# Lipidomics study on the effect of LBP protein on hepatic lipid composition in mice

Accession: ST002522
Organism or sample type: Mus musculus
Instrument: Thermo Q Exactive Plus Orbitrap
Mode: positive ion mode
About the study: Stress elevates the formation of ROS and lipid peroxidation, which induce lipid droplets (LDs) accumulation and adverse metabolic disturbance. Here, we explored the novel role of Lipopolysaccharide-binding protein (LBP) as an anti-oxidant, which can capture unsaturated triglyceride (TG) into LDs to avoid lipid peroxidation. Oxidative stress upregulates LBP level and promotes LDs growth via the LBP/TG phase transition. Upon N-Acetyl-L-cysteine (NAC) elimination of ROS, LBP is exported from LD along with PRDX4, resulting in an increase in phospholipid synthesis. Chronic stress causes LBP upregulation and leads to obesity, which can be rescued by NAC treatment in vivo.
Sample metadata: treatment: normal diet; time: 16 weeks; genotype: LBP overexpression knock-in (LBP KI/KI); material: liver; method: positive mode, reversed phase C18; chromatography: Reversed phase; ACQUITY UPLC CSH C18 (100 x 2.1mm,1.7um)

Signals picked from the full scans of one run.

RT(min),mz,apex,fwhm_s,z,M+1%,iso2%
12.27,752.563,9.2e4,8,-,-,-
12.27,366.200,8.3e4,57,-,-,-
12.29,800.656,1.3e5,6,-,-,-
12.36,790.634,6.5e5,7,1,58,22
12.36,769.599,5.4e5,12,1,48,15
12.36,764.644,2.6e5,14,1,59,-
12.36,785.572,1.6e5,8,-,-,-
12.36,812.621,1.4e5,11,-,-,-
12.36,792.676,1.1e5,8,-,-,-
12.38,903.658,1.3e6,7,1,59,16
12.38,591.499,1.1e6,7,1,41,-
12.38,851.644,7.3e5,7,1,55,25
12.38,203.419,3.8e5,7,-,-,-
12.38,836.171,3.3e5,6,-,-,-
12.38,971.647,3.1e5,7,1,62,-
12.38,897.640,2.9e5,7,1,78,-
12.38,426.321,2.8e5,6,-,-,-
12.38,893.629,2.7e5,6,1,70,53
12.38,913.612,2.7e5,7,1,44,-
12.38,607.474,2.6e5,7,-,-,-
12.38,203.425,2.4e5,7,-,-,-
12.38,933.638,2.2e5,6,1,70,-
12.38,203.670,2.0e5,7,-,-,-
12.38,843.671,1.8e5,6,-,-,-
12.38,840.642,1.7e5,10,-,-,-
12.38,965.629,1.5e5,6,-,-,-
12.38,920.646,1.3e5,7,-,-,-
12.38,1039.633,1.3e5,6,-,-,-
12.38,203.675,1.2e5,6,-,-,-
12.38,1033.618,9.9e4,6,-,-,-
12.38,961.615,9.8e4,7,1,85,-
12.38,659.487,8.7e4,6,-,-,-
12.38,985.564,8.6e4,6,-,-,-
12.38,900.645,7.9e4,10,-,-,-
12.38,455.339,7.6e4,57,-,-,-
12.38,323.259,7.5e4,95,-,-,-
12.41,795.614,2.3e5,10,1,49,-
12.41,301.545,1.8e5,12,-,-,-
12.41,892.684,1.4e5,7,-,-,-
12.41,341.197,7.4e4,88,-,-,-
12.43,816.651,1.7e6,12,1,51,13
12.43,683.505,1.1e6,7,1,43,40
12.43,823.164,2.4e5,5,-,-,-
12.43,732.593,1.9e5,8,-,-,-
12.43,968.705,1.7e5,5,-,-,-
12.45,825.628,1.4e6,7,1,47,25
12.45,838.633,5.5e5,10,1,48,-
12.45,1220.351,4.4e5,5,1,102,-
12.45,871.624,4.2e5,8,1,67,-
12.45,577.521,2.8e5,8,1,42,-
12.45,929.605,2.5e5,8,1,50,-
12.45,1404.178,2.3e5,7,-,-,-
12.45,202.410,2.3e5,5,-,-,-
12.45,886.590,1.8e5,5,-,-,-
12.45,819.698,1.8e5,5,-,-,-
12.45,202.416,1.5e5,5,-,-,-
12.45,959.549,1.4e5,5,-,-,-
12.45,782.609,1.2e5,5,-,-,-
12.45,841.143,1.1e5,8,-,-,-
12.45,954.580,1.1e5,5,-,-,-
12.45,874.635,1.1e5,7,-,-,-
12.45,856.653,1.1e5,5,-,-,-
12.45,997.590,9.0e4,5,-,-,-
12.45,436.344,7.7e4,80,-,-,-
12.45,226.181,7.7e4,127,-,-,-
12.47,1212.040,6.4e5,5,1,71,-
12.47,810.156,5.0e5,5,-,-,-
12.47,945.630,4.5e5,8,1,59,-
12.47,887.596,4.0e5,7,1,51,-
12.47,866.669,3.9e5,5,1,56,-
12.47,907.622,3.1e5,7,1,66,-
12.47,867.613,2.8e5,8,1,62,52
12.47,939.612,2.4e5,8,1,63,-
12.47,1013.618,2.3e5,5,-,-,-
12.47,955.583,1.7e5,5,-,-,-
12.47,679.486,1.5e5,7,-,-,-
12.47,433.827,1.5e5,7,-,-,-
12.47,844.150,1.3e5,5,-,-,-
12.47,1430.195,1.3e5,8,-,-,-
12.47,1007.602,1.3e5,7,1,70,-
12.47,1023.575,1.1e5,5,-,-,-
12.47,935.599,1.1e5,8,1,72,-
12.47,202.108,1.0e5,23,-,-,-
12.47,201.113,8.8e4,108,-,-,-
12.47,221.191,8.3e4,141,-,-,-
12.47,223.098,8.0e4,26,-,-,-
12.47,235.134,7.9e4,196,-,-,-
12.47,397.297,7.7e4,133,-,-,-
12.47,806.645,7.7e4,5,-,-,-
12.50,1238.055,3.2e5,6,-,-,-
12.50,373.965,9.5e4,195,-,-,-
12.50,338.343,9.0e4,198,-,-,-
12.50,204.124,7.7e4,129,-,-,-
12.52,603.538,3.3e5,5,1,41,-
12.52,1264.070,2.7e5,5,-,-,-
12.52,711.519,2.6e5,7,-,-,-
12.52,340.295,1.7e5,11,-,-,-
12.57,601.523,1.6e5,10,-,-,-
12.59,868.683,2.4e5,8,1,56,-
12.59,782.655,1.3e5,7,-,-,-
12.59,698.259,1.2e5,8,1,66,-
12.61,550.632,1.7e5,7,-,-,-
12.63,758.609,1.1e5,6,-,-,-
12.68,494.532,8.0e5,7,1,33,-
12.68,669.547,6.7e5,7,1,40,-
12.68,842.668,5.4e5,7,1,50,14
12.68,774.605,4.9e5,7,1,48,-
12.68,664.592,3.7e5,7,1,51,-
12.68,685.521,1.9e5,8,-,-,-
12.68,796.587,1.4e5,7,-,-,-
12.68,746.612,1.3e5,6,-,-,-
12.70,642.584,1.1e6,7,1,49,-
12.70,620.602,7.1e5,7,1,45,-
12.70,602.591,3.3e5,7,1,45,-
12.70,800.621,1.2e5,7,1,48,-
12.73,764.642,7.5e4,11,-,-,-
12.75,616.568,7.0e5,7,1,46,-
12.75,594.586,4.2e5,7,1,45,-
12.77,878.817,9.6e5,6,-,-,-
12.77,850.790,7.9e5,7,-,-,-
12.77,852.806,7.8e5,6,1,49,-
12.77,832.668,7.0e5,7,1,54,16
12.77,810.688,4.2e5,7,1,52,-
12.77,824.775,4.1e5,6,1,58,-
12.77,880.837,4.0e5,6,1,54,-
12.77,576.575,2.4e5,7,-,-,-
12.80,824.622,1.2e5,6,-,-,-
12.82,668.599,1.6e6,7,1,44,12
12.82,646.617,9.8e5,7,1,47,-
12.82,628.606,3.9e5,7,-,-,-
12.82,815.704,3.1e5,7,1,45,-
12.86,806.652,1.7e6,7,1,47,13
12.86,784.671,9.7e5,7,1,55,14
12.86,766.659,2.3e5,7,-,-,-
12.86,496.427,1.5e5,8,-,-,-
12.89,642.584,1.4e6,7,1,45,-
12.89,620.601,9.0e5,7,1,43,11
12.89,789.688,4.5e5,7,1,51,-
12.89,602.591,3.8e5,7,-,-,-
12.89,757.600,1.8e5,12,-,-,-
12.91,824.774,1.1e6,5,1,54,-
12.91,880.836,9.7e5,5,1,55,-
12.91,760.589,4.1e5,5,-,-,-
12.91,758.573,3.3e5,8,-,-,-
12.91,752.644,1.4e5,14,1,46,-
12.91,855.746,1.4e5,16,-,-,-
12.91,633.510,9.2e4,8,-,-,-
12.91,656.586,8.7e4,97,-,-,-
12.91,492.887,7.8e4,59,-,-,-
12.93,522.446,5.5e5,7,1,38,-
12.93,669.547,5.5e5,5,1,52,-
12.93,664.592,2.8e5,5,1,37,-
12.93,827.705,1.9e5,8,1,59,-
12.93,685.518,1.2e5,5,-,-,-
12.93,783.615,9.4e4,12,-,-,-
12.98,654.571,4.0e5,7,1,45,-
12.98,659.526,3.0e5,6,1,47,-
12.98,682.603,1.1e5,7,-,-,-
13.00,833.715,3.0e5,7,1,45,-
13.00,420.321,8.9e4,11,-,-,-
13.02,891.659,5.1e5,7,1,51,-
13.02,959.646,1.5e5,6,-,-,-
13.02,885.641,1.2e5,6,-,-,-
13.02,200.419,9.6e4,6,-,-,-
13.02,881.629,9.0e4,6,-,-,-
13.02,921.639,8.6e4,6,-,-,-
13.02,1027.635,7.9e4,6,-,-,-
13.05,745.600,2.0e5,12,1,54,-
13.05,740.645,1.4e5,14,1,56,-
13.07,807.688,1.1e5,12,1,78,-
13.09,859.256,7.7e5,7,1,85,69
13.09,876.805,5.0e5,7,1,61,-
13.09,434.854,8.0e4,59,-,-,-
13.12,772.618,6.3e5,15,1,31,-
13.12,548.461,4.8e5,7,1,45,-
13.12,1294.370,2.4e5,6,1,127,-
13.12,794.691,2.2e5,15,1,51,-
13.12,873.271,1.1e5,6,-,-,-
13.14,766.660,8.6e5,15,1,51,16
13.16,680.586,8.1e5,7,1,42,-
13.16,685.542,5.7e5,7,1,47,-
13.16,701.516,2.2e5,10,-,-,-
13.16,708.618,1.8e5,5,-,-,-
13.16,593.601,7.8e4,8,-,-,-
13.19,771.615,1.2e6,15,-,-,-
13.19,787.588,3.4e5,15,1,49,18
13.21,706.602,2.6e5,7,1,44,-
13.21,711.558,2.0e5,7,-,-,-
13.21,688.625,1.2e5,7,-,-,-
13.21,666.643,1.2e5,5,-,-,-
13.21,831.671,9.3e4,12,-,-,-
13.23,813.604,1.2e5,12,-,-,-
13.25,566.601,1.3e6,7,-,-,-
13.25,530.530,1.2e6,7,1,41,-
13.25,567.598,9.8e5,7,1,34,-
13.25,656.600,7.3e5,7,1,46,-
13.25,552.585,7.0e5,7,1,33,-
13.25,797.631,5.3e5,12,1,51,-
13.25,634.617,4.8e5,6,1,46,-
13.25,792.675,3.4e5,12,1,65,-
13.25,546.504,2.2e5,7,-,-,-
13.25,616.606,2.1e5,6,-,-,-
13.25,624.633,1.6e5,28,-,-,-
13.25,350.894,7.7e4,58,-,-,-
13.25,420.887,7.3e4,54,-,-,-
13.27,640.627,1.4e5,6,-,-,-
13.27,662.609,9.8e4,8,-,-,-
13.30,267.212,2.1e5,6,-,-,-
13.30,522.446,1.5e5,6,-,-,-
13.32,630.584,6.9e5,6,1,49,-
13.32,608.601,4.8e5,6,1,44,-
13.32,590.590,2.2e5,6,-,-,-
13.37,773.360,1.7e5,6,-,-,-
13.39,820.668,3.8e5,7,1,50,-
13.39,798.685,2.2e5,7,1,66,-
13.39,750.412,1.1e5,6,-,-,-
13.39,685.440,9.5e4,169,1,63,-
13.41,803.705,1.4e5,7,-,-,-
13.44,876.806,2.5e5,7,-,-,-
13.46,974.755,1.4e5,5,1,59,-
13.46,687.517,1.0e5,5,-,-,-
13.46,615.580,7.8e4,7,-,-,-
13.46,603.536,7.6e4,7,-,-,-
13.48,744.597,1.6e6,7,1,53,17
13.48,619.531,1.4e6,8,1,40,9
13.48,269.227,9.6e5,7,1,23,-
13.48,727.570,8.2e5,6,1,53,-
13.48,772.629,6.3e5,6,1,47,-
13.48,765.526,4.8e5,7,1,63,-
13.48,771.609,2.9e5,7,-,-,-
13.48,635.505,2.9e5,8,1,40,-
13.48,894.700,1.4e5,6,-,-,-
13.48,844.683,1.3e5,14,1,45,-
13.48,579.538,1.1e5,15,-,-,-
13.53,905.674,1.3e6,7,1,55,-
13.53,671.562,4.9e5,7,1,41,-
13.53,853.660,4.8e5,7,-,-,-
13.53,838.188,3.5e5,6,-,-,-
13.53,973.663,3.4e5,7,1,58,-
13.53,203.923,2.5e5,7,-,-,-
13.53,899.657,2.4e5,7,1,56,-
13.53,895.645,2.2e5,7,1,50,61
13.53,935.654,2.1e5,7,-,-,-
13.53,915.630,2.0e5,8,1,61,-
13.53,666.607,1.9e5,7,-,-,-
13.53,957.636,1.6e5,7,-,-,-
13.53,203.929,1.5e5,7,-,-,-
13.53,204.174,1.4e5,6,-,-,-
13.53,1041.649,1.4e5,7,1,57,-
13.53,967.645,1.2e5,7,-,-,-
13.53,968.649,1.2e5,6,-,-,-
13.53,963.634,1.1e5,6,-,-,-
13.53,987.581,9.8e4,6,-,-,-
13.53,772.278,8.6e4,6,-,-,-
13.53,1051.605,8.6e4,6,-,-,-
13.53,264.242,8.4e4,92,-,-,-
13.55,645.547,9.5e5,8,1,40,8
13.55,640.591,2.6e5,8,1,38,-
13.55,661.520,2.5e5,7,1,63,-
13.55,687.538,1.4e5,6,-,-,-
13.55,983.617,1.2e5,6,-,-,-
13.55,922.665,1.2e5,7,-,-,-
13.55,914.623,9.3e4,6,-,-,-
13.55,447.843,8.0e4,6,-,-,-
13.55,883.679,7.9e4,6,-,-,-
13.58,811.646,7.9e4,16,-,-,-
13.62,850.790,1.5e6,5,-,-,-
13.62,852.805,1.4e6,5,1,52,-
13.62,824.775,6.8e5,5,1,56,-
13.62,880.836,6.8e5,5,1,55,-
13.62,760.588,2.4e5,5,-,-,-
13.62,758.574,1.9e5,4,-,-,-
13.62,455.339,7.5e4,11,-,-,-
13.69,870.700,2.9e5,7,1,55,-
13.69,629.556,2.3e5,12,1,35,-
13.69,697.579,1.3e5,6,-,-,-
13.74,1370.389,2.8e5,6,1,81,-
13.76,686.589,7.5e5,7,1,53,-
13.76,735.738,4.1e5,6,1,53,-
13.76,749.754,3.8e5,6,1,55,-
13.76,692.670,3.0e5,6,-,-,-
13.76,706.686,2.4e5,7,-,-,-
13.76,707.684,2.2e5,6,-,-,-
13.76,671.564,2.2e5,7,-,-,-
13.76,666.607,1.0e5,6,-,-,-
13.78,317.146,9.0e4,88,-,-,-
13.81,430.916,1.4e5,168,-,-,-
13.83,522.563,7.1e5,7,1,44,-
13.85,660.573,6.7e5,7,1,48,19
13.85,723.737,4.1e5,5,1,44,-
13.85,709.722,3.4e5,7,1,55,-
13.85,666.654,2.7e5,5,-,-,-
13.85,680.670,2.4e5,5,-,-,-
13.85,681.668,2.0e5,5,-,-,-
13.85,712.586,1.7e5,5,-,-,-
13.85,362.928,1.4e5,106,-,-,-
13.87,829.721,4.8e5,8,1,57,15
13.87,851.702,1.1e5,5,-,-,-
13.90,834.683,1.0e6,5,1,56,-
13.90,933.275,1.0e6,8,1,84,75
13.90,812.701,5.5e5,8,1,68,-
13.90,948.290,3.2e5,7,1,70,61
13.90,947.291,2.0e5,5,-,-,-
13.90,372.883,1.5e5,108,-,-,-
13.90,794.691,1.3e5,7,1,54,-
13.92,817.720,2.0e5,7,1,59,-
13.97,670.615,1.2e6,7,1,48,10
13.97,648.633,7.9e5,7,1,50,-
13.97,630.622,3.0e5,7,-,-,-
13.99,656.586,4.7e5,11,1,42,-
13.99,677.516,1.1e5,6,-,-,-
14.01,661.542,3.7e5,7,1,47,-
14.01,211.098,7.5e4,176,-,-,-
14.04,687.557,1.5e6,5,1,44,-
14.04,682.602,1.3e6,5,1,40,15
14.04,713.573,1.0e6,7,1,40,13
14.04,708.618,8.4e5,7,1,48,-
14.04,710.632,3.1e5,11,1,45,-
14.04,703.531,3.1e5,5,-,-,-
14.04,729.547,2.4e5,5,-,-,-
14.04,290.270,8.4e4,60,-,-,-
14.04,239.150,7.9e4,117,-,-,-
14.04,205.123,7.9e4,169,-,-,-
14.04,408.370,7.3e4,29,-,-,-
14.04,313.166,7.3e4,57,-,-,-
14.06,829.721,6.9e5,8,1,51,12
14.06,773.630,5.4e5,8,1,47,-
14.06,768.674,3.1e5,8,1,60,-
14.06,739.588,2.8e5,7,-,-,-
14.06,734.632,2.0e5,8,1,55,-
14.06,241.196,2.0e5,5,-,-,-
14.06,736.648,2.0e5,8,1,45,-
14.06,523.453,1.5e5,9,-,-,-
14.06,268.220,1.3e5,9,-,-,-
14.06,911.734,1.2e5,11,-,-,-
14.06,851.702,1.1e5,5,-,-,-
14.06,225.186,1.0e5,41,-,-,-
14.06,339.218,9.5e4,121,-,-,-
14.06,370.333,9.4e4,111,-,-,-
14.06,244.192,9.4e4,95,-,-,-
14.06,323.187,9.4e4,71,-,-,-
14.06,219.212,9.3e4,29,-,-,-
14.06,297.171,9.3e4,320,-,-,-
14.06,260.150,9.1e4,225,-,-,-
14.06,249.150,9.1e4,170,-,-,-
14.06,434.854,8.7e4,80,-,-,-
14.06,215.181,8.7e4,5,-,-,-
14.06,346.882,8.5e4,131,-,-,-
14.06,475.385,8.5e4,41,-,-,-
14.06,339.905,8.1e4,63,-,-,-
14.06,300.218,8.0e4,153,-,-,-
14.06,370.297,7.7e4,257,-,-,-
14.06,214.145,7.7e4,96,-,-,-
14.06,342.265,7.6e4,93,-,-,-
14.06,254.249,7.4e4,124,-,-,-
14.06,204.124,7.4e4,83,-,-,-
14.08,525.467,1.7e6,8,1,29,-
14.08,201.165,1.3e6,7,1,23,-
14.08,227.181,6.2e5,7,1,18,-
14.08,270.217,3.8e5,7,-,-,-
14.08,1071.912,3.4e5,5,-,-,-
14.08,214.173,3.2e5,7,-,-,-
14.08,799.646,2.5e5,12,1,64,-
14.08,794.690,2.0e5,9,1,55,-
14.08,619.531,1.4e5,9,-,-,-
14.08,371.317,1.3e5,66,-,-,-
14.08,315.181,1.3e5,9,-,-,-
14.08,881.760,1.1e5,14,-,-,-
14.08,267.213,1.1e5,7,-,-,-
14.08,275.279,1.1e5,12,-,-,-
14.08,246.244,1.1e5,12,-,-,-
14.08,436.344,1.1e5,36,-,-,-
14.08,264.182,1.0e5,33,-,-,-
14.08,228.270,1.0e5,172,-,-,-
14.08,264.197,9.6e4,193,-,-,-
14.08,614.487,8.7e4,106,-,-,-
14.08,681.489,8.4e4,33,-,-,-
14.08,214.181,7.9e4,166,-,-,-
14.08,287.150,7.9e4,168,-,-,-
14.08,368.885,7.6e4,15,-,-,-
14.08,241.108,7.4e4,74,-,-,-
14.10,345.899,1.4e5,114,-,-,-
14.10,350.256,1.3e5,27,-,-,-
14.10,544.423,1.2e5,12,-,-,-
14.10,282.252,1.1e5,113,-,-,-
14.10,551.482,1.0e5,7,-,-,-
14.10,658.514,9.7e4,18,-,-,-
14.10,437.196,9.7e4,11,-,-,-
14.10,296.259,9.1e4,205,-,-,-
14.10,366.866,8.3e4,133,-,-,-
14.10,218.921,8.1e4,103,-,-,-
14.10,413.887,8.0e4,100,-,-,-
14.10,600.472,7.7e4,14,-,-,-
14.10,302.142,7.5e4,11,-,-,-
14.10,527.437,7.5e4,7,-,-,-
14.10,815.620,7.4e4,7,-,-,-
14.12,304.896,3.4e5,173,-,-,-
14.12,486.381,8.4e4,125,-,-,-
14.12,348.203,8.0e4,27,-,-,-
14.12,354.274,7.6e4,146,-,-,-
